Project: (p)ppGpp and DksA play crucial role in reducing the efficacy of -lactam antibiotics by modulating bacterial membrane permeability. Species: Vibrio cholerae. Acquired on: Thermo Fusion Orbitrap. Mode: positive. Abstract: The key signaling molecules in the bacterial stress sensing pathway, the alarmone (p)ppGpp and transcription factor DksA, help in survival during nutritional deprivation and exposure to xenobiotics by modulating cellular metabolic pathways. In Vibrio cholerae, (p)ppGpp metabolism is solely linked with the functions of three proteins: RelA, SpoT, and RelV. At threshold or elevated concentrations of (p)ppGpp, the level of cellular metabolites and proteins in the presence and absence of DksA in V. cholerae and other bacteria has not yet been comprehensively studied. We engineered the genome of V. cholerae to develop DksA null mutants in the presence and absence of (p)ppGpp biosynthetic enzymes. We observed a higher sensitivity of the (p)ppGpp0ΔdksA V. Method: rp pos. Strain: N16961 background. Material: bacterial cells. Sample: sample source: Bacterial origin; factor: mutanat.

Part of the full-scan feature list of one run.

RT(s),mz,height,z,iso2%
65,233.1571,1.6e4,-,-
65,269.1109,9.9e3,-,-
65,166.9954,5.3e3,-,-
66,484.1169,3.5e4,-,-
66,242.5621,2.9e4,-,-
66,196.1003,2.9e4,-,-
66,317.2123,6.9e3,-,-
66,239.1491,5.5e3,-,-
66,225.1844,5.2e3,-,-
66,267.1957,4.0e3,-,-
68,153.0538,3.2e4,-,-
68,287.1113,2.6e4,-,-
68,499.1202,2.0e4,-,-
68,130.9652,1.4e4,-,-
68,392.3373,1.1e4,-,-
68,308.0645,1.0e4,-,-
68,147.0139,5.5e3,-,-
68,215.2006,4.1e3,-,-
70,370.0525,2.4e4,-,-
70,130.0864,2.3e4,-,-
70,245.0769,1.9e4,-,-
70,192.1595,1.5e4,-,-
70,189.0870,1.4e4,-,-
70,266.0871,1.3e4,-,-
70,259.0926,1.3e4,-,-
70,349.0676,8.9e3,-,-
70,301.1507,7.1e3,-,-
70,376.2596,5.8e3,-,-
70,213.1486,5.6e3,-,-
70,235.2462,4.8e3,-,-
70,163.0605,4.7e3,-,-
72,217.0819,4.3e4,-,-
72,467.1372,2.7e4,-,-
72,240.1078,2.5e4,-,-
72,441.1109,2.1e4,-,-
72,285.0411,2.0e4,-,-
72,211.0690,1.9e4,-,-
72,243.9777,1.6e4,-,-
72,239.0639,1.1e4,-,-
72,199.0200,1.1e4,-,-
72,229.0037,1.1e4,-,-
72,219.0192,9.1e3,-,-
72,221.0591,8.6e3,-,-
72,76.0395,6.7e3,-,-
72,118.0686,5.9e3,-,-
72,212.1255,4.8e3,-,-
73,267.0589,1.5e4,-,-
73,271.0901,1.3e4,-,-
73,135.0166,1.1e4,-,-
73,201.0087,6.2e3,-,-
75,176.0554,3.3e4,-,-
75,261.0372,3.3e4,-,-
75,198.0373,3.1e4,-,-
75,320.3160,3.0e4,1,-
75,306.3003,1.7e4,-,-
75,172.9770,1.5e4,-,-
75,441.2978,1.1e4,-,-
75,143.9969,9.5e3,-,-
75,158.0029,9.1e3,-,-
75,70.0653,8.9e3,-,-
75,159.9692,8.6e3,-,-
75,278.2326,7.4e3,-,-
75,332.2797,6.7e3,-,-
75,193.1220,6.2e3,-,-
75,184.9856,5.9e3,-,-
75,464.1308,5.2e3,-,-
75,128.0193,5.2e3,-,-
75,299.1263,4.1e3,-,-
75,250.2014,4.0e3,-,-
75,160.0969,3.9e3,-,-
75,116.0166,3.7e3,-,-
77,141.9587,2.7e4,-,-
77,330.0731,2.5e4,-,-
77,125.9863,2.2e4,-,-
77,84.0809,8.2e3,-,-
77,303.1663,7.9e3,-,-
77,237.1849,5.9e3,-,-
77,161.9696,5.7e3,-,-
77,175.1329,5.5e3,-,-
79,286.0898,2.4e4,-,-
79,125.0373,2.0e4,-,-
79,124.0223,1.6e4,-,-
79,130.9652,1.6e4,-,-
79,193.0287,8.6e3,-,-
79,382.1722,6.9e3,-,-
79,143.9590,4.2e3,-,-
79,200.9723,3.9e3,-,-
81,680.1100,3.9e4,1,-
81,251.0696,1.8e4,-,-
81,702.0920,1.2e4,-,-
81,124.0569,1.1e4,-,-
81,276.1079,9.3e3,-,-
81,96.0445,7.3e3,-,-
81,264.1079,7.1e3,-,-
81,124.0544,6.9e3,-,-
81,128.1152,4.8e3,-,-
82,148.0427,1.7e4,-,-
82,398.2903,1.4e4,-,-
82,384.2747,9.9e3,-,-
82,151.0578,8.1e3,-,-
